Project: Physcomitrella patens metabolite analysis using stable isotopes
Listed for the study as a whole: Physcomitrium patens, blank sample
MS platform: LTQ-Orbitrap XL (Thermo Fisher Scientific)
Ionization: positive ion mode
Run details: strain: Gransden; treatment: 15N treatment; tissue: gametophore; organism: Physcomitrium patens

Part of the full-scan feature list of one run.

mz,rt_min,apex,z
349.116,10.70,4.2e5,1
259.120,10.70,2.5e5,1
256.129,10.70,1.7e5,1
289.141,10.70,1.7e5,1
423.011,10.77,1.6e5,1
281.065,10.80,6.6e5,2
119.083,10.80,2.5e5,-
165.055,10.80,2.3e5,1
182.081,10.84,5.6e5,-
139.088,10.99,2.7e5,-
135.065,10.99,2.5e5,1
479.189,11.02,4.1e5,1
315.142,11.02,2.9e5,1
297.118,11.02,1.5e5,1
335.074,11.02,1.4e5,1
314.145,11.06,6.2e5,1
121.065,11.10,1.5e5,-
139.088,11.21,2.7e5,1
223.086,11.25,4.9e5,-
221.092,11.29,3.1e5,1
131.047,11.32,8.2e5,1
133.099,11.32,2.2e5,-
131.047,11.40,9.1e5,1
133.099,11.44,7.8e5,-
121.050,11.55,2.9e5,-
263.152,11.58,1.4e5,1
295.124,11.62,4.6e5,1
119.083,11.65,1.5e5,-
283.102,11.72,5.6e5,1
121.050,11.72,5.1e5,1
321.058,11.72,4.8e5,1
301.126,11.76,7.9e5,1
415.194,11.76,7.6e5,1
328.160,11.76,4.6e5,1
140.034,11.79,2.1e5,1
132.102,11.83,1.6e5,1
277.167,11.90,3.4e5,1
311.073,11.99,5.6e5,2
618.145,11.99,2.3e5,-
563.140,12.04,1.7e5,1
119.083,12.07,1.4e5,-
358.134,12.10,1.7e5,1
323.097,12.10,1.5e5,1
307.087,12.13,1.4e5,-
231.149,12.16,3.6e5,1
182.121,12.16,1.5e5,2
453.212,12.20,1.6e5,-
170.081,12.23,2.7e5,-
266.096,12.26,3.5e5,-
383.132,12.26,1.8e5,-
249.087,12.26,1.8e5,1
170.081,12.29,1.1e6,1
279.092,12.29,3.6e5,-
419.077,12.29,1.9e5,1
276.101,12.29,1.6e5,1
168.052,12.32,2.8e5,-
397.147,12.32,2.0e5,1
247.071,12.35,1.7e5,-
314.145,12.38,6.3e5,1
356.137,12.38,4.1e5,-
328.103,12.38,3.1e5,1
519.197,12.38,2.7e5,1
315.142,12.38,2.4e5,1
279.107,12.38,2.4e5,1
105.055,12.38,1.9e5,-
309.078,12.38,1.8e5,-
135.065,12.38,1.7e5,-
517.203,12.38,1.7e5,1
177.081,12.40,2.7e5,1
175.087,12.40,1.7e5,-
580.245,12.40,1.6e5,-
489.187,12.43,7.5e5,1
487.192,12.43,4.5e5,-
488.190,12.43,1.8e5,-
563.218,12.43,1.7e5,-
285.131,12.46,1.1e6,1
267.107,12.46,8.3e5,1
550.234,12.46,8.0e5,-
305.063,12.46,4.0e5,1
551.231,12.46,3.1e5,-
312.165,12.46,2.6e5,-
587.127,12.46,2.2e5,-
671.268,12.46,2.1e5,1
519.100,12.46,1.8e5,1
343.137,12.46,1.5e5,-
243.149,12.49,5.1e5,-
134.102,12.49,3.9e5,-
303.079,12.49,2.3e5,-
295.115,12.49,1.6e5,1
435.142,12.49,1.6e5,-
665.299,12.49,1.4e5,-
249.123,12.52,3.2e5,-
239.081,12.52,2.0e5,-
402.161,12.52,1.8e5,-
173.653,12.55,5.0e5,2
517.226,12.55,4.1e5,1
421.093,12.55,2.0e5,1
253.087,12.55,1.7e5,-
297.118,12.55,1.6e5,-
157.029,12.55,1.6e5,-
429.210,12.58,1.1e6,1
383.145,12.58,1.1e6,-
325.098,12.58,2.9e5,1
561.110,12.58,2.1e5,1
133.102,12.58,1.6e5,-
183.078,12.60,9.7e5,-
384.142,12.60,5.2e5,-
309.139,12.60,4.4e5,1
443.225,12.60,3.8e5,1
133.101,12.60,3.8e5,1
369.134,12.60,2.3e5,1
173.154,12.63,2.7e5,2
235.180,12.63,2.6e5,-
347.295,12.66,7.0e5,1
355.132,12.66,3.3e5,1
346.298,12.66,1.5e5,1
449.179,12.69,4.8e5,1
276.170,12.69,2.9e5,-
137.073,12.71,3.7e5,1
567.205,12.71,3.6e5,1
427.130,12.71,1.6e5,1
463.158,12.71,1.4e5,1
311.106,12.74,3.3e5,-
493.205,12.74,3.0e5,1
395.158,12.77,1.9e5,1
302.069,12.77,1.7e5,-
311.134,12.80,3.2e5,1
337.085,12.80,2.7e5,1
307.141,12.80,1.8e5,-
173.125,12.80,1.6e5,2
273.089,12.83,7.1e5,-
198.135,12.83,4.1e5,-
196.141,12.83,1.9e5,2
382.134,12.83,1.8e5,-
257.092,12.83,1.4e5,-
577.156,12.87,8.5e5,1
479.179,12.87,4.1e5,1
314.580,12.87,3.8e5,2
357.134,12.87,3.5e5,1
235.144,12.87,2.8e5,-
294.085,12.87,2.8e5,-
235.107,12.87,2.7e5,-
576.159,12.87,2.2e5,-
325.085,12.87,2.0e5,-
246.147,12.87,1.9e5,1
494.200,12.87,1.8e5,-
371.150,12.90,6.0e5,1
449.124,12.90,3.3e5,1
472.068,12.90,2.8e5,-
370.153,12.90,1.6e5,-
295.115,12.93,5.7e5,1
263.139,12.93,4.7e5,1
294.118,12.93,2.6e5,-
287.040,12.93,1.4e5,-
139.088,12.97,8.6e5,-
132.102,12.97,7.1e5,1
288.192,12.99,4.7e5,1
365.147,12.99,1.6e5,-
132.102,13.02,1.1e6,1
277.167,13.02,1.0e6,1
443.225,13.02,8.7e5,1
419.077,13.02,7.2e5,1
421.093,13.02,2.6e5,1
483.234,13.02,2.3e5,-
274.176,13.02,2.2e5,-
138.091,13.02,2.1e5,-
276.170,13.02,1.6e5,1
121.065,13.05,1.1e6,1
399.199,13.05,9.0e5,1
463.194,13.05,8.1e5,1
513.185,13.05,3.8e5,1
189.089,13.05,1.9e5,-
239.081,13.08,8.6e5,1
237.087,13.08,4.6e5,1
344.098,13.08,3.1e5,1
345.095,13.08,2.5e5,-
322.096,13.08,2.5e5,-
257.097,13.08,2.4e5,2
133.102,13.08,2.3e5,-
189.129,13.08,1.9e5,-
238.084,13.08,1.8e5,-
429.119,13.10,7.0e5,1
284.134,13.10,5.8e5,1
289.084,13.10,3.4e5,-
348.129,13.13,6.4e5,1
267.107,13.13,2.7e5,1
349.126,13.13,2.3e5,1
285.131,13.13,2.1e5,1
483.174,13.13,2.1e5,1
459.130,13.13,1.5e5,-
188.631,13.16,9.8e5,2
377.251,13.16,9.5e5,1
188.132,13.16,5.3e5,2
402.161,13.16,3.6e5,-
373.263,13.16,3.4e5,1
367.124,13.16,3.2e5,1
376.254,13.16,2.4e5,-
311.134,13.16,2.3e5,-
157.130,13.16,1.8e5,2
190.127,13.16,1.7e5,-
